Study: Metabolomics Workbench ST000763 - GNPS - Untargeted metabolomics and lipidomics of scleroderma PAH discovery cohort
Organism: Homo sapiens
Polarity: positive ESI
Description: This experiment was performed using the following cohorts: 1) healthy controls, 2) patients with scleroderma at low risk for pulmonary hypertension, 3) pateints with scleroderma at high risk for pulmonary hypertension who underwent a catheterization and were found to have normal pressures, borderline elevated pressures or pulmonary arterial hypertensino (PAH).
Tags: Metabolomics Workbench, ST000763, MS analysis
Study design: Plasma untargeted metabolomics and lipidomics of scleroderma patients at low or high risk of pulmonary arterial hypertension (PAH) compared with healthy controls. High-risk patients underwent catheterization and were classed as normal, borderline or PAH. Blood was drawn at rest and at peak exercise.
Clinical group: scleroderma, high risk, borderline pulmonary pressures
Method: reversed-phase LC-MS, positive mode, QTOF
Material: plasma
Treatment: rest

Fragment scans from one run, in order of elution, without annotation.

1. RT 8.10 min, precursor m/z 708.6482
	88.112; 52
	100.114; 7
	495.263; 13
	551.328; 13
	603.592; 28
	607.395; 24
	621.599; 10
	663.446; 50
	667.229; 8
	708.655; 100

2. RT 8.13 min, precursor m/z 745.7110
	184.075; 16
	262.257; 6
	264.269; 16
	604.549; 17
	610.587; 9
	628.603; 100
	628.643; 4
	646.599; 16
	646.621; 25
	745.707; 27

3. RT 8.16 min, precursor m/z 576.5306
	102.129; 4
	133.082; 5
	277.216; 6
	323.190; 3
	447.261; 10
	559.358; 11
	559.390; 13
	559.487; 16
	576.537; 100

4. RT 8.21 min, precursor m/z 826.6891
	184.073; 36
	654.613; 9
	778.608; 26
	815.698; 100
	816.705; 3

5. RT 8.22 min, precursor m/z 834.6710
	184.073; 6
	361.274; 100
	474.370; 89
	484.283; 11
	614.621; 8
	632.630; 12
	693.618; 69
	775.528; 7
	805.135; 12
	816.628; 8

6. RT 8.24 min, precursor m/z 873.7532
	184.073; 15
	786.599; 6
	815.700; 100
	873.748; 24

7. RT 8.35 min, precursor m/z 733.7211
	184.071; 5
	262.255; 17
	282.276; 6
	337.276; 5
	548.328; 4
	598.594; 9
	616.602; 100
	634.611; 43
	716.516; 7
	733.716; 44

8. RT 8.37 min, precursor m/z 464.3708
	74.099; 78
	88.113; 5
	264.277; 2
	343.019; 5
	425.326; 5
	431.094; 5
	434.332; 16
	464.370; 100

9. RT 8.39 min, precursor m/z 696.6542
	74.099; 8
	100.113; 6
	265.271; 4
	369.353; 12
	579.532; 12
	581.543; 100
	605.602; 37
	623.623; 10
	651.640; 7
	679.417; 7

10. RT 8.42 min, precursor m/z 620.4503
	151.075; 13
	177.091; 3
	191.108; 6
	204.090; 3
	205.122; 7
	219.141; 3
	415.359; 35
	415.383; 3
	533.343; 5
	620.451; 100

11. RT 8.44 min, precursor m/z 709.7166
	88.113; 35
	236.235; 1
	264.267; 3
	586.588; 2
	604.598; 23
	622.613; 9
	709.716; 100

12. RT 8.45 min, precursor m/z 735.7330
	88.113; 29
	264.268; 3
	612.608; 1
	630.617; 23
	648.627; 10
	735.732; 100

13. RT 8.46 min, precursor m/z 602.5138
	88.078; 2
	88.113; 43
	133.090; 2
	212.133; 2
	369.335; 1
	369.363; 2
	417.253; 9
	602.508; 100

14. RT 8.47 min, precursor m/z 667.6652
	236.237; 16
	339.290; 10
	340.293; 9
	367.322; 7
	368.327; 12
	586.591; 7
	604.602; 100
	622.614; 42
	632.568; 49
	649.632; 11

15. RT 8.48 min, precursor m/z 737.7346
	88.113; 15
	89.117; 4
	431.279; 6
	432.285; 6
	579.537; 16
	631.626; 6
	632.627; 7
	702.575; 27
	720.596; 6
	737.739; 100

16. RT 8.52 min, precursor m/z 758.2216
	147.065; 1
	184.073; 3
	221.085; 3
	281.051; 15
	341.018; 6
	355.071; 5
	415.037; 5
	429.088; 8
	503.107; 12
	758.221; 100

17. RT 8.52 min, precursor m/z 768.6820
	88.113; 9
	184.073; 11
	282.278; 16
	310.308; 3
	389.300; 16
	627.538; 12
	670.590; 3
	686.578; 3
	750.552; 3
	768.678; 100

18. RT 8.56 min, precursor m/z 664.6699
	59.063; 6
	278.285; 6
	279.288; 7
	280.292; 3
	496.269; 2
	628.631; 3
	629.536; 12
	646.638; 53
	647.547; 3
	664.662; 100

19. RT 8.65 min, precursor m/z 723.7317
	88.113; 45
	264.269; 5
	369.354; 2
	370.354; 2
	600.608; 2
	618.618; 31
	624.625; 2
	636.629; 13
	723.732; 100

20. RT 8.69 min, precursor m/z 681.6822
	250.255; 9
	264.267; 13
	552.333; 4
	600.610; 5
	608.391; 7
	618.616; 100
	636.627; 32
	646.587; 4
	664.456; 34
	681.676; 26

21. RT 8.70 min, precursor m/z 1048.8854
	413.263; 12
	658.609; 100

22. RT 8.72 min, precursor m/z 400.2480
	88.113; 100
	102.127; 5
	257.977; 3
	271.153; 7
	279.932; 4
	355.987; 4
	383.274; 4
	383.293; 4
	400.246; 71

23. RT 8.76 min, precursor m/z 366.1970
	88.113; 45
	201.047; 11
	223.105; 5
	279.093; 100
	366.201; 33

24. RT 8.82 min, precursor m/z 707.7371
	59.063; 3
	88.113; 19
	590.611; 2
	608.635; 19
	620.639; 10
	630.538; 4
	644.635; 4
	648.545; 2
	690.716; 7
	707.738; 100

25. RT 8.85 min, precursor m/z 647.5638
	332.323; 4
	360.354; 7
	612.597; 68
	629.602; 2
	647.559; 100

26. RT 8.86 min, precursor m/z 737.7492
	88.113; 66
	264.269; 11
	614.623; 5
	632.633; 59
	650.644; 25
	737.747; 100

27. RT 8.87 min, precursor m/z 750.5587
	264.269; 14
	265.272; 8
	615.627; 9
	632.633; 18
	633.637; 100
	650.645; 6
	651.648; 34
	750.556; 32

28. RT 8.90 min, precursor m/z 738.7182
	88.114; 100
	89.117; 13
	264.269; 8
	265.273; 6
	615.630; 6
	632.634; 10
	633.637; 71
	650.645; 4
	651.647; 29
	694.609; 4

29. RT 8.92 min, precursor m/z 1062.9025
	310.310; 3
	413.267; 10
	672.626; 100
	1045.839; 18
	1062.892; 60

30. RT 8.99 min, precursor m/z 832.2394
	184.073; 5
	221.083; 3
	281.051; 6
	341.018; 2
	355.070; 19
	415.035; 2
	429.086; 3
	503.107; 3
	772.611; 2
	832.239; 100
